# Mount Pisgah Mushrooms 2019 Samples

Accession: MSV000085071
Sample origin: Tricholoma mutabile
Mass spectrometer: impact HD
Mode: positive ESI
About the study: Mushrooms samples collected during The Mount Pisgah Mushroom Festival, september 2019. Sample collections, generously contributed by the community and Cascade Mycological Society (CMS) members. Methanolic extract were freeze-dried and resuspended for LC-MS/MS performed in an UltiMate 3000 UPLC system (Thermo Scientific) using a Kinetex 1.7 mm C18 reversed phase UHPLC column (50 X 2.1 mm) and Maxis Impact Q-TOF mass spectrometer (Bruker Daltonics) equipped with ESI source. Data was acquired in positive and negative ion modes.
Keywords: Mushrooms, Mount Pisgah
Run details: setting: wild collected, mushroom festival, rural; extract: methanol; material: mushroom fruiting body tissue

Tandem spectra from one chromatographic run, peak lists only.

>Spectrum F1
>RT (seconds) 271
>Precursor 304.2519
91.0263 / 6
95.0553 / 3
105.0443 / 5
107.0229 / 5
118.0380 / 4
146.0734 / 4
157.0793 / 6
162.0713 / 5
170.0423 / 3
176.0862 / 5
180.1206 / 3
188.1255 / 3
190.1022 / 9
204.1254 / 3
220.1515 / 3
229.0629 / 3
247.1554 / 4
249.0851 / 4
260.2212 / 16
261.2262 / 3
304.2518 / 100

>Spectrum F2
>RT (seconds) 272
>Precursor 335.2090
84.0478 / 4
121.0769 / 6
123.0919 / 5
126.0182 / 3
145.0240 / 5
147.0940 / 4
149.0752 / 5
150.9836 / 3
176.1234 / 5
186.0728 / 3
190.0679 / 3
191.0716 / 6
204.0831 / 9
205.0878 / 8
218.1013 / 9
219.0999 / 13
220.1082 / 3
220.1909 / 4
231.0721 / 5
234.2055 / 5
247.1428 / 4
261.2271 / 6
317.2033 / 3
332.2480 / 12
333.1642 / 6
333.1923 / 10
333.2537 / 100
335.2084 / 66

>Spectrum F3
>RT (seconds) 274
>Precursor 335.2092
91.0251 / 3
95.0215 / 3
108.0537 / 3
114.9792 / 4
121.0752 / 4
147.0967 / 3
195.0819 / 5
206.1352 / 3
211.1298 / 3
217.1035 / 3
260.2280 / 4
301.2082 / 4
325.0754 / 3
333.1962 / 5
333.2503 / 8
335.2090 / 100

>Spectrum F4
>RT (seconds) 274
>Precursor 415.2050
91.0243 / 5
93.0396 / 4
107.0571 / 8
119.0596 / 100
120.0615 / 11
130.0368 / 4
135.0563 / 16
161.1124 / 4
178.0883 / 4
210.1145 / 4
211.0500 / 4
229.1392 / 4
259.0793 / 4
311.1826 / 4
322.9891 / 4
357.1950 / 9
371.2074 / 5
412.2775 / 8
413.2811 / 6

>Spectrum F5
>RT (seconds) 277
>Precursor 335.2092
95.0561 / 2
106.0390 / 3
107.0482 / 3
118.0389 / 3
120.0540 / 11
134.0726 / 4
147.0803 / 3
149.0338 / 2
163.0895 / 2
165.0670 / 2
176.1220 / 100
177.1272 / 10
190.0689 / 5
205.0865 / 3
218.0970 / 4
219.1006 / 2
260.2258 / 4
261.2343 / 2
332.2445 / 5
333.2513 / 34
335.2084 / 51

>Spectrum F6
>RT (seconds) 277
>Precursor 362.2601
105.0413 / 2
129.0450 / 2
136.9081 / 2
144.0574 / 8
145.0764 / 4
163.0867 / 2
172.0873 / 8
215.1400 / 2
260.2235 / 8
286.2386 / 100
287.2427 / 14
302.2336 / 3
320.2499 / 5
330.2300 / 15
331.2373 / 3
362.2596 / 73

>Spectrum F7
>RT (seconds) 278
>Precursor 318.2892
60.0122 / 10
67.0198 / 3
69.0373 / 3
81.0387 / 7
83.0550 / 7
86.0307 / 5
91.0255 / 3
93.0415 / 6
95.0562 / 12
97.0720 / 8
109.0725 / 10
121.0760 / 5
137.1071 / 4
240.2533 / 5
252.2528 / 32
253.2593 / 4
254.2691 / 24
255.2744 / 3
256.2522 / 4
264.2543 / 43
265.2423 / 7
270.2641 / 41
271.2672 / 5
282.2657 / 100
283.2706 / 15
300.2770 / 43
301.2828 / 7
318.2892 / 19

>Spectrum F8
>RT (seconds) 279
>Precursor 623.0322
287.9339 / 4
289.9279 / 5
331.9453 / 7
335.2088 / 6
351.9496 / 6
373.9582 / 4
393.9639 / 19
395.9598 / 4
413.9729 / 8
415.9646 / 10
455.9823 / 16
475.9910 / 18
477.9847 / 33
540.0033 / 84
541.0038 / 9
558.0150 / 27
623.0314 / 100

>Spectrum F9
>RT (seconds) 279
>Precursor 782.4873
120.0562 / 4
166.0648 / 16
184.0518 / 3
204.0838 / 3
228.0853 / 100
229.0904 / 15
250.0917 / 9
256.0823 / 43
257.0851 / 12
274.0940 / 52
275.0975 / 11
292.1041 / 31
293.1097 / 6
310.1155 / 5
335.2094 / 36
336.2148 / 11
437.1917 / 3
437.3325 / 3
455.3462 / 4
467.2479 / 4
467.3104 / 3
468.3090 / 4
728.4633 / 2
746.4721 / 3
747.4677 / 3
764.4819 / 9
765.4903 / 3
779.4631 / 3

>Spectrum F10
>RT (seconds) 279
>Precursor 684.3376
120.0182 / 16
150.0306 / 15
166.0284 / 100
167.0314 / 9
168.0442 / 9
170.0595 / 4
178.0301 / 5
184.0404 / 11
196.0413 / 55
197.0439 / 4
214.0536 / 83
215.0550 / 12
232.0656 / 16
335.2090 / 84
336.2124 / 14
337.2221 / 4
337.2634 / 83
338.2700 / 20
357.1897 / 11
369.1762 / 7
369.2484 / 16
370.2553 / 6
373.1611 / 7
582.2871 / 5
600.2967 / 14
601.3011 / 7
622.0292 / 14
630.3009 / 7

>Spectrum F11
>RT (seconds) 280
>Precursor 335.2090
69.0386 / 1
81.0402 / 3
91.0247 / 2
95.0574 / 3
105.0431 / 3
136.9099 / 1
145.0776 / 1
157.0761 / 1
166.1392 / 1
172.9311 / 3
181.0337 / 1
193.1003 / 1
194.1356 / 1
195.0789 / 5
197.1181 / 1
211.0474 / 2
212.0492 / 2
229.0576 / 4
247.0690 / 4
258.2067 / 1
260.2224 / 1
263.1497 / 1
290.2407 / 1
294.2304 / 2
316.9908 / 1
333.1924 / 2
333.2483 / 1
335.2091 / 100

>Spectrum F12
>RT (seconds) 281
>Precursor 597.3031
81.0398 / 3
93.0410 / 2
95.0569 / 4
98.9561 / 5
109.0725 / 5
121.0750 / 2
133.0780 / 2
149.1098 / 3
154.9883 / 16
161.1114 / 2
172.9986 / 5
245.2112 / 4
261.0225 / 4
263.2224 / 6
317.0514 / 2
335.0627 / 4
337.2633 / 100
338.2673 / 23
339.2694 / 4

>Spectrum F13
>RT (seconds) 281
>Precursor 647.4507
123.0885 / 4
140.0471 / 4
144.0576 / 5
237.0742 / 4
285.0833 / 3
286.2380 / 9
287.2380 / 3
299.1890 / 3
315.1821 / 4
318.2264 / 3
331.1837 / 4
333.1936 / 23
334.1997 / 8
335.2087 / 100
336.2118 / 20
337.2220 / 13
337.2711 / 3
343.1224 / 4
349.2267 / 5
357.1971 / 4
365.2170 / 3
379.1725 / 4
397.1860 / 8
471.1495 / 4
489.3503 / 3
530.8143 / 3
644.3492 / 4
645.3638 / 14

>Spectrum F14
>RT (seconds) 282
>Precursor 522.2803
81.0388 / 7
88.0098 / 3
95.0575 / 7
98.9553 / 4
105.0424 / 3
107.0571 / 4
109.0739 / 8
121.0746 / 3
123.0903 / 5
130.0246 / 3
137.1078 / 5
144.0607 / 3
147.0948 / 6
154.9908 / 3
161.1094 / 3
184.0539 / 6
255.0738 / 3
260.2235 / 4
337.2631 / 100
338.2670 / 30
339.2711 / 5
348.2769 / 4
350.2570 / 7
357.1967 / 3
366.2917 / 30
367.2994 / 4
369.1882 / 4
520.3286 / 5

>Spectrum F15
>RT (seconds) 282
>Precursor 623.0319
287.9348 / 4
289.9316 / 7
331.9431 / 12
351.9519 / 6
369.1854 / 4
393.9628 / 17
413.9721 / 11
415.9672 / 12
455.9839 / 14
457.9772 / 6
475.9875 / 20
477.9847 / 34
478.9823 / 4
540.0045 / 92
541.0063 / 8
558.0156 / 29
623.0322 / 100

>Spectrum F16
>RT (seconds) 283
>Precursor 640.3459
122.0343 / 12
134.0352 / 4
140.0470 / 9
152.0474 / 17
170.0595 / 5
188.0722 / 39
189.0751 / 4
206.0839 / 9
220.0199 / 12
276.0497 / 4
294.0605 / 8
337.2635 / 100
338.2674 / 25
339.2700 / 3
538.2899 / 17
539.2946 / 6
556.3011 / 39
557.3036 / 10
558.3100 / 2
568.3010 / 2
586.3132 / 6
604.3232 / 6
605.3282 / 2

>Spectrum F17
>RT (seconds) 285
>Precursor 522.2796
81.0395 / 4
88.0096 / 11
93.0407 / 2
95.0567 / 6
98.9558 / 11
106.0224 / 6
107.0580 / 3
109.0738 / 5
121.0751 / 4
123.0909 / 3
133.0768 / 2
135.0917 / 3
137.1084 / 2
147.0939 / 2
149.1087 / 3
154.9878 / 15
161.1101 / 2
163.1263 / 2
173.0003 / 16
245.2115 / 4
263.2222 / 11
264.2253 / 2
337.2634 / 100
338.2670 / 24
339.2696 / 3
350.2594 / 13
351.2621 / 3

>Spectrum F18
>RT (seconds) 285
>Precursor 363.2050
86.0278 / 1
172.0433 / 1
210.9524 / 3
219.0822 / 1
233.1225 / 2
246.2103 / 2
247.2144 / 2
260.2220 / 6
261.2297 / 7
262.2328 / 2
288.2613 / 3
360.2812 / 10
361.2281 / 2
361.2839 / 16
363.2051 / 100

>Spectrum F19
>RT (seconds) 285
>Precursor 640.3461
121.0751 / 2
122.0337 / 11
140.0461 / 12
152.0470 / 5
170.0597 / 6
188.0715 / 33
189.0764 / 4
206.0828 / 6
220.0195 / 10
263.2220 / 2
276.0475 / 4
294.0587 / 9
333.1927 / 3
337.2635 / 100
338.2664 / 27
339.2646 / 2
538.2896 / 13
539.2916 / 5
556.3002 / 29
557.3024 / 12
558.3058 / 3
586.3146 / 5
587.3166 / 2

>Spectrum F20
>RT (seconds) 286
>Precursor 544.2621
106.0185 / 2
109.0743 / 2
120.9402 / 10
121.0737 / 3
123.0923 / 3
146.9580 / 2
176.9703 / 8
189.9712 / 4
194.9830 / 17
207.9800 / 27
282.0232 / 3
290.0690 / 2
337.2635 / 41
338.2668 / 11
367.1627 / 2
377.2555 / 7
378.2594 / 4
439.2148 / 23
440.2157 / 3
455.1780 / 4
457.2283 / 100
458.2307 / 28
473.1929 / 9
474.1923 / 2
498.2527 / 2
541.3145 / 2
542.3254 / 4
544.2607 / 32

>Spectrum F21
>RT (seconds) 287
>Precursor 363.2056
118.0410 / 3
124.9787 / 3
132.0562 / 5
146.0750 / 4
147.0767 / 3
165.0081 / 4
176.1229 / 4
184.0495 / 5
195.0799 / 3
240.0823 / 4
246.1321 / 4
260.2232 / 73
261.2252 / 44
262.2316 / 3
288.2641 / 2
293.2046 / 3
319.1860 / 5
333.1857 / 3
337.1976 / 10
338.1935 / 3
360.2805 / 43
361.1653 / 4
361.2835 / 59
363.2051 / 100

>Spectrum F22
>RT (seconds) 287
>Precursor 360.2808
97.0751 / 2
124.9748 / 3
129.0437 / 2
131.0654 / 2
132.0557 / 3
135.0913 / 2
139.0877 / 3
146.0722 / 5
147.0573 / 2
147.0959 / 2
149.1068 / 3
171.0955 / 2
184.0527 / 5
188.1246 / 2
189.1076 / 2
240.0794 / 3
245.1747 / 5
253.1815 / 5
260.2231 / 60
261.2228 / 9
263.1816 / 3
275.1757 / 3
291.1806 / 3
302.1698 / 2
323.2225 / 3
337.1959 / 6
358.2632 / 2
360.2810 / 100

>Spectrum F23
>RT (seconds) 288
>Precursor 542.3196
81.0391 / 5
86.0662 / 7
95.0571 / 4
104.0798 / 2
109.0734 / 3
135.0943 / 2
146.9585 / 100
147.9642 / 3
149.1131 / 3
159.0917 / 3
164.9705 / 5
184.0526 / 8
207.9796 / 3
240.0858 / 2
263.2225 / 3
337.2644 / 76
338.2678 / 18
339.2668 / 3
359.2474 / 7
380.3053 / 10
381.3083 / 6
382.3150 / 3
409.3033 / 6
457.2314 / 3
483.2440 / 69
484.2493 / 16
539.4089 / 2
542.3206 / 21

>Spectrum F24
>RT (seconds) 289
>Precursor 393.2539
76.9743 / 6
95.0578 / 5
140.0459 / 11
183.0979 / 5
260.2224 / 7
299.1478 / 6
315.1493 / 7
319.1888 / 6
337.1922 / 7
391.1484 / 7
391.2346 / 10
393.2551 / 100

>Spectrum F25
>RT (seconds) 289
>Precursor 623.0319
289.9298 / 4
331.9455 / 9
333.9370 / 4
351.9497 / 7
373.9594 / 4
393.9621 / 16
413.9684 / 11
415.9646 / 11
455.9829 / 15
473.1924 / 8
475.9897 / 16
477.9858 / 33
478.9842 / 4
540.0040 / 84
541.0029 / 7
558.0142 / 27
559.0170 / 4
623.0320 / 100

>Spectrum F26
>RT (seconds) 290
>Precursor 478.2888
81.0395 / 4
93.0409 / 2
95.0566 / 6
98.9559 / 4
107.0577 / 3
109.0740 / 5
121.0756 / 3
123.0911 / 3
133.0767 / 3
135.0925 / 2
147.0937 / 3
154.9883 / 4
161.1102 / 2
172.9996 / 3
216.0460 / 3
263.2227 / 5
306.2672 / 22
307.2706 / 5
337.2636 / 100
338.2671 / 24
339.2703 / 3

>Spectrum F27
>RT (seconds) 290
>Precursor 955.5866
154.9879 / 3
216.0455 / 5
263.2245 / 3
306.2666 / 7
337.2641 / 91
338.2670 / 19
339.2717 / 4
417.2363 / 5
460.2770 / 23
461.2797 / 4
478.2882 / 100
479.2914 / 25
480.2935 / 5

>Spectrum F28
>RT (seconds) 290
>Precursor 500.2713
120.9403 / 8
145.9738 / 3
163.9859 / 2
176.9724 / 3
194.9840 / 14
337.2640 / 26
338.2669 / 6
359.2446 / 3
377.2558 / 7
439.2169 / 15
440.2197 / 5
455.1841 / 2
457.2272 / 100
458.2310 / 24
459.2358 / 4
473.1921 / 7
474.1987 / 2
500.2697 / 6

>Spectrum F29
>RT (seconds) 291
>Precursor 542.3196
86.0666 / 5
104.0793 / 37
105.0827 / 2
146.9585 / 20
337.2641 / 12
338.2669 / 3
439.2157 / 3
483.2443 / 100
484.2476 / 27
485.2491 / 5
502.3277 / 2
542.3190 / 15

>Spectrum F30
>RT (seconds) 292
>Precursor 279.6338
81.0399 / 12
86.0658 / 12
93.0404 / 6
95.0567 / 28
104.0795 / 37
107.0585 / 7
109.0744 / 14
112.9641 / 25
121.0757 / 5
123.0905 / 7
124.9743 / 17
130.9765 / 15
136.9063 / 10
148.9905 / 7
149.1089 / 6
154.9197 / 6
162.9250 / 15
173.1115 / 6
180.9365 / 14
184.0535 / 100
185.0560 / 7
192.9376 / 14
198.9493 / 11
210.9508 / 11
216.9612 / 8
228.9612 / 11
240.0173 / 6
240.0833 / 10
